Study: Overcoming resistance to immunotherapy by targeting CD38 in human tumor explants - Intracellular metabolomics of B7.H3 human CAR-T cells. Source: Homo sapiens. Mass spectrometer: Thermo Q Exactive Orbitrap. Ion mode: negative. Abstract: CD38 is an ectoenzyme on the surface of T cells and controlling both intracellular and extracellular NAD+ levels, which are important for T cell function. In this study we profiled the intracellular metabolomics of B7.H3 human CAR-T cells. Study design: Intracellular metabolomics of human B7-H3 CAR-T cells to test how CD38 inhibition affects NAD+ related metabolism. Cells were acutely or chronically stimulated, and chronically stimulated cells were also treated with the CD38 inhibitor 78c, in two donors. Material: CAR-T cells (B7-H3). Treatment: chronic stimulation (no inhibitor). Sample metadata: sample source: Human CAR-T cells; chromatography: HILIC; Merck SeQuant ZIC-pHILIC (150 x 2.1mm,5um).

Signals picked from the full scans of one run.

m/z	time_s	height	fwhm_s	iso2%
94.980	3	1.7e7	8	-
94.980	30	1.5e7	11	-
106.041	34	6.0e6	5	3
107.036	34	4.3e6	5	-
132.057	34	3.6e6	5	-
145.052	34	2.0e6	5	-
94.980	44	1.5e7	13	-
106.041	44	5.0e6	4	4
107.036	44	4.3e6	5	-
132.057	44	2.8e6	4	-
109.041	44	2.3e6	5	-
145.052	45	2.2e6	4	-
94.980	51	1.5e7	17	-
106.041	79	2.8e6	5	-
94.980	88	1.6e7	6	-
106.041	95	1.8e7	5	2
107.036	95	1.1e7	5	-
145.052	95	7.5e6	5	-
132.056	95	7.0e6	3	-
148.051	95	6.8e6	5	-
163.062	95	6.1e6	5	-
134.036	95	5.8e6	5	-
131.036	95	5.7e6	5	-
122.036	95	5.5e6	5	-
121.052	95	5.2e6	5	-
109.040	95	4.9e6	5	-
136.051	95	4.5e6	5	-
175.062	95	4.4e6	5	-
118.041	95	4.3e6	5	-
171.067	95	4.1e6	5	-
157.052	95	3.9e6	5	-
133.052	95	3.8e6	5	-
120.056	95	3.3e6	5	-
159.067	95	3.1e6	5	-
147.067	95	3.0e6	5	-
189.078	95	2.8e6	5	-
162.067	95	2.8e6	5	-
130.041	95	2.8e6	5	-
150.067	95	2.8e6	6	-
119.025	95	2.7e6	5	-
172.958	95	2.7e6	5	-
202.073	95	2.7e6	5	-
177.078	95	2.6e6	5	-
187.062	95	2.5e6	5	-
161.047	95	2.5e6	6	-
186.078	95	2.4e6	5	-
160.051	95	2.4e6	5	-
164.046	95	2.3e6	6	-
149.047	95	2.3e6	5	-
172.063	95	2.3e6	5	-
137.035	95	2.2e6	5	-
121.040	95	2.2e6	5	-
173.047	95	2.1e6	5	-
124.051	95	2.1e6	5	-
179.057	95	2.1e6	5	-
216.089	95	2.0e6	5	-
214.073	95	2.0e6	5	-
166.062	95	1.9e6	7	-
178.062	95	1.9e6	6	-
146.036	95	1.9e6	5	-
135.067	95	1.9e6	7	-
885.552	97	2.9e6	13	-
283.264	101	4.3e7	15	2
339.199	101	4.4e6	14	4
311.168	102	4.6e7	14	5
325.184	102	2.2e7	14	4
255.232	103	7.6e7	16	1
298.942	103	4.9e7	9	4
374.244	103	2.8e6	15	4
297.152	105	4.2e7	13	4
265.147	105	3.9e6	12	6
283.110	105	2.2e6	9	-
413.197	106	2.4e6	15	5
94.980	108	1.8e7	22	-
239.059	108	3.8e6	10	-
94.980	111	1.8e7	7	-
106.041	113	9.5e6	5	2
107.036	113	5.5e6	8	-
132.056	113	3.8e6	5	-
145.052	113	3.0e6	5	-
131.036	113	2.5e6	5	-
163.062	113	2.2e6	5	-
148.051	113	2.1e6	5	-
121.052	113	2.0e6	5	-
109.040	113	1.9e6	5	-
157.123	118	2.1e7	8	-
165.041	118	1.8e7	8	6
171.139	119	6.7e6	13	-
192.049	120	4.5e7	8	4
333.091	120	3.8e7	8	4
289.101	120	1.0e7	8	4
667.191	120	2.3e6	7	10
243.088	121	4.1e6	10	-
143.107	123	1.4e7	12	-
94.980	125	1.9e7	22	-
129.092	128	1.5e7	6	-
187.007	128	2.0e6	8	-
106.041	130	4.4e7	5	2
107.036	130	1.9e7	5	-
145.052	130	1.7e7	5	-
148.052	130	1.3e7	5	-
109.041	130	1.3e7	5	-
132.057	130	1.3e7	5	-
131.036	130	1.3e7	5	-
122.036	130	1.1e7	5	-
163.063	130	1.1e7	5	-
134.036	130	1.1e7	5	-
118.041	130	9.7e6	5	-
121.052	130	9.5e6	5	-
175.063	130	8.3e6	5	-
171.068	130	8.2e6	5	-
136.052	130	7.9e6	5	-
157.052	130	7.6e6	5	-
133.052	130	7.5e6	5	-
120.057	130	7.1e6	5	-
147.068	130	6.4e6	5	-
119.025	130	5.6e6	5	-
162.067	130	5.6e6	5	-
159.068	130	5.5e6	5	-
130.041	130	5.5e6	5	-
150.067	130	5.4e6	5	-
189.078	130	5.3e6	5	-
121.041	130	5.1e6	8	-
187.063	130	5.1e6	5	-
202.073	130	5.0e6	5	-
172.063	130	4.7e6	5	-
160.052	130	4.7e6	5	-
161.047	130	4.7e6	5	-
177.078	130	4.6e6	5	-
124.052	130	4.5e6	5	-
149.047	130	4.4e6	5	-
164.047	130	4.3e6	6	-
186.078	130	4.2e6	5	-
137.036	130	4.0e6	5	-
172.958	130	4.0e6	5	-
173.047	130	3.9e6	5	-
216.089	130	3.9e6	5	-
146.036	130	3.7e6	5	-
179.057	130	3.7e6	7	-
105.046	130	3.6e6	5	-
133.041	130	3.6e6	5	-
123.056	130	3.6e6	5	-
135.068	130	3.6e6	6	-
205.073	130	3.6e6	8	-
214.073	130	3.6e6	5	-
166.062	130	3.5e6	7	-
178.062	130	3.4e6	5	-
125.036	130	3.3e6	6	-
149.072	130	3.3e6	7	-
198.078	130	3.1e6	5	-
107.025	130	3.1e6	5	-
201.078	130	3.1e6	5	-
150.031	130	3.1e6	5	-
144.057	130	3.1e6	6	-
176.047	130	2.9e6	7	-
123.020	130	2.8e6	5	-
138.067	130	2.8e6	6	-
200.094	130	2.8e6	6	-
190.073	130	2.7e6	6	-
228.089	130	2.7e6	6	-
173.083	130	2.7e6	5	-
146.072	130	2.7e6	5	-
184.063	130	2.6e6	7	-
217.073	130	2.6e6	5	-
174.067	130	2.6e6	6	-
111.020	130	2.5e6	5	-
232.925	130	2.5e6	6	-
203.057	130	2.4e6	6	-
158.047	130	2.4e6	6	-
139.051	130	2.3e6	6	-
116.025	130	2.3e6	6	-
190.062	130	2.2e6	5	-
120.020	130	2.2e6	5	-
110.036	130	2.1e6	6	-
203.094	130	2.1e6	6	-
159.031	130	2.0e6	5	-
108.057	130	2.0e6	6	-
199.062	130	2.0e6	5	-
108.020	130	2.0e6	5	-
225.089	130	2.0e6	5	-
255.100	130	1.9e6	6	-
135.020	130	1.9e6	6	-
200.058	130	1.9e6	6	-
147.056	131	3.7e6	7	6
297.134	131	3.4e6	6	-
241.084	131	2.9e6	5	-
177.030	131	2.5e6	20	-
153.022	132	6.3e7	12	5
165.067	132	2.0e7	21	1
115.076	132	9.0e6	7	-
185.027	132	4.8e6	14	-
407.076	135	2.5e6	10	5
135.056	140	7.3e7	27	-
151.051	140	2.2e7	24	-
121.040	140	3.3e6	22	-
150.043	140	2.5e6	24	-
253.046	143	3.7e6	23	-
475.110	145	2.8e6	23	-
149.035	145	2.8e6	25	-
491.105	145	2.0e6	22	-
